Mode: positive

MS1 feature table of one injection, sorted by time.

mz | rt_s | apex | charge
318.285 | 607 | 7.8e1 | 1
112.019 | 607 | 5.9e1 | -
139.990 | 607 | 2.8e1 | -
143.957 | 608 | 2.0e1 | -
130.011 | 609 | 1.7e1 | -
154.990 | 610 | 1.7e1 | -
191.176 | 611 | 3.4e1 | -
184.980 | 611 | 1.8e1 | -
158.001 | 612 | 3.0e1 | -
347.286 | 612 | 2.6e1 | -
141.962 | 613 | 5.3e1 | -
139.992 | 613 | 2.1e1 | -
113.968 | 613 | 4.8e1 | -
1032.448 | 614 | 1.7e1 | -
112.521 | 614 | 1.4e1 | -
111.988 | 614 | 1.6e1 | -
277.201 | 614 | 1.3e1 | -
360.293 | 616 | 8.2e1 | -
135.118 | 616 | 4.7e1 | 1
191.173 | 616 | 3.6e1 | -
405.316 | 617 | 2.2e1 | -
341.242 | 617 | 1.4e1 | -
376.286 | 617 | 2.3e1 | -
391.299 | 618 | 2.2e1 | -
143.961 | 618 | 1.7e1 | -
366.127 | 619 | 7.5e1 | -
243.204 | 619 | 4.4e1 | -
1376.587 | 619 | 3.1e1 | -
575.226 | 619 | 2.0e1 | -
728.233 | 619 | 1.8e1 | -
704.270 | 620 | 7.2e1 | -
368.125 | 620 | 6.9e1 | 2
515.283 | 620 | 6.8e1 | -
704.781 | 620 | 5.5e1 | -
130.965 | 620 | 2.7e1 | -
715.263 | 620 | 2.6e1 | -
703.778 | 620 | 1.6e1 | -
405.321 | 620 | 2.7e1 | -
1043.925 | 620 | 2.5e1 | 1
1042.430 | 620 | 1.8e1 | -
269.168 | 620 | 1.6e1 | -
661.331 | 621 | 3.0e1 | -
309.187 | 621 | 1.7e1 | -
731.738 | 621 | 1.7e1 | -
406.163 | 621 | 1.6e1 | -
572.212 | 621 | 1.4e1 | -
733.238 | 621 | 4.4e1 | -
569.199 | 621 | 3.1e1 | -
573.191 | 621 | 1.6e1 | -
474.213 | 622 | 2.2e1 | -
130.969 | 622 | 3.4e1 | -
128.951 | 623 | 2.4e1 | -
158.002 | 623 | 2.5e1 | -
110.022 | 624 | 2.9e1 | -
139.991 | 624 | 2.4e1 | -
154.988 | 625 | 1.5e1 | -
100.512 | 626 | 2.5e1 | -
450.199 | 626 | 2.1e1 | -
112.966 | 626 | 1.7e1 | -
128.955 | 626 | 3.3e1 | -
143.960 | 626 | 2.2e1 | -
141.961 | 627 | 3.7e1 | -
498.232 | 627 | 2.7e1 | -
186.958 | 627 | 3.4e1 | -
139.987 | 627 | 2.9e1 | -
498.225 | 627 | 2.9e1 | -
453.215 | 627 | 2.0e1 | -
432.194 | 627 | 1.8e1 | -
336.245 | 628 | 2.6e1 | -
113.020 | 628 | 1.3e1 | -
618.191 | 629 | 1.9e1 | -
620.195 | 629 | 1.7e1 | -
412.187 | 629 | 5.0e1 | -
181.118 | 629 | 1.7e1 | -
184.073 | 629 | 1.4e1 | -
100.515 | 630 | 2.4e1 | -
544.732 | 630 | 1.8e1 | -
516.275 | 630 | 1.4e1 | -
240.087 | 631 | 3.1e1 | -
184.069 | 631 | 1.7e1 | -
286.612 | 631 | 3.4e1 | -
480.280 | 632 | 1.3e1 | -
141.966 | 634 | 3.7e1 | -
367.128 | 635 | 6.1e1 | -
696.345 | 635 | 3.7e1 | -
275.192 | 635 | 3.2e1 | -
366.122 | 635 | 2.6e1 | -
707.260 | 635 | 2.0e1 | -
706.790 | 635 | 2.0e1 | -
660.327 | 635 | 1.8e1 | -
130.010 | 635 | 1.5e1 | -
705.276 | 635 | 5.4e1 | -
182.976 | 635 | 1.7e1 | -
471.057 | 635 | 1.5e1 | -
368.129 | 636 | 3.4e1 | 2
243.202 | 636 | 2.7e1 | -
269.168 | 636 | 1.8e1 | -
728.240 | 636 | 1.8e1 | -
516.297 | 636 | 1.7e1 | -
293.200 | 636 | 7.1e1 | -
659.314 | 636 | 4.4e1 | -
705.767 | 636 | 3.7e1 | 2
715.270 | 636 | 1.8e1 | -
113.968 | 637 | 4.8e1 | -
336.242 | 637 | 5.5e1 | -
158.002 | 637 | 3.6e1 | -
577.236 | 638 | 6.0e1 | 1
617.216 | 638 | 5.1e1 | -
304.286 | 638 | 1.8e1 | -
100.515 | 639 | 2.1e1 | -
468.271 | 639 | 4.5e1 | -
111.523 | 639 | 2.0e1 | -
154.988 | 641 | 2.3e1 | -
113.019 | 641 | 1.6e1 | -
275.187 | 642 | 2.8e1 | -
130.970 | 643 | 3.2e1 | -
492.237 | 644 | 5.1e1 | 1
520.288 | 645 | 8.2e1 | -
112.019 | 645 | 7.2e1 | -
540.269 | 645 | 4.4e1 | -
158.963 | 645 | 7.6e1 | -
128.953 | 645 | 3.1e1 | -
139.989 | 646 | 3.0e1 | -
141.967 | 646 | 4.2e1 | -
494.288 | 646 | 2.8e1 | -
115.971 | 648 | 2.0e1 | -
130.011 | 648 | 1.8e1 | -
184.985 | 648 | 2.4e1 | -
154.996 | 648 | 1.3e1 | -
128.956 | 649 | 3.3e1 | -
157.999 | 650 | 3.1e1 | -
115.968 | 651 | 2.0e1 | -
130.969 | 653 | 3.3e1 | -
128.954 | 653 | 3.3e1 | -
1016.451 | 654 | 1.5e1 | -
143.963 | 655 | 2.0e1 | -
154.990 | 656 | 1.8e1 | -
111.523 | 658 | 2.2e1 | -
577.240 | 659 | 4.3e1 | -
333.122 | 659 | 2.8e1 | -
494.287 | 659 | 1.5e1 | -
158.003 | 660 | 2.6e1 | -
233.150 | 660 | 1.3e1 | -
158.962 | 660 | 6.0e1 | -
595.232 | 660 | 2.2e1 | -
140.999 | 660 | 1.3e1 | -
351.129 | 661 | 3.3e1 | -
100.513 | 661 | 2.7e1 | -
1016.431 | 661 | 1.8e1 | -
184.983 | 661 | 2.5e1 | -
130.969 | 662 | 2.9e1 | -
430.866 | 662 | 2.0e1 | -
139.993 | 663 | 2.6e1 | -
368.139 | 663 | 1.8e1 | -
732.228 | 664 | 1.6e1 | -
696.351 | 665 | 2.0e1 | -
355.267 | 665 | 3.2e1 | -
113.969 | 666 | 3.4e1 | -
702.318 | 666 | 2.9e1 | -
259.201 | 667 | 5.0e1 | -
110.020 | 667 | 2.6e1 | -
1064.324 | 667 | 2.5e1 | -
1068.336 | 667 | 1.6e1 | -
413.191 | 667 | 1.4e1 | -
421.139 | 668 | 2.5e1 | -
550.278 | 668 | 2.1e1 | -
600.133 | 668 | 2.0e1 | -
559.131 | 668 | 6.9e1 | 1
1031.391 | 668 | 6.1e1 | -
991.404 | 668 | 5.7e1 | 1
1062.330 | 668 | 5.1e1 | -
1065.327 | 668 | 4.7e1 | -
467.089 | 668 | 3.8e1 | -
1033.386 | 668 | 2.9e1 | -
1067.346 | 668 | 2.6e1 | -
601.135 | 668 | 1.5e1 | -
812.240 | 668 | 1.4e1 | -
229.042 | 669 | 3.2e1 | -
461.164 | 669 | 3.0e1 | -
307.179 | 669 | 2.7e1 | -
130.968 | 669 | 2.2e1 | -
549.170 | 670 | 1.4e1 | -
112.520 | 670 | 1.5e1 | -
141.964 | 671 | 3.5e1 | -
139.988 | 671 | 2.7e1 | -
143.962 | 671 | 1.5e1 | -
139.992 | 672 | 2.7e1 | -
410.174 | 672 | 2.6e1 | -
955.492 | 672 | 7.4e1 | 1
158.962 | 672 | 5.9e1 | -
128.953 | 672 | 1.7e1 | -
534.171 | 673 | 3.8e1 | -
100.514 | 673 | 2.8e1 | -
494.285 | 673 | 2.0e1 | -
130.011 | 673 | 1.4e1 | -
500.242 | 674 | 8.1e1 | -
392.169 | 674 | 2.2e1 | -
460.258 | 674 | 2.5e1 | -
184.980 | 674 | 2.0e1 | -
115.970 | 674 | 1.8e1 | -
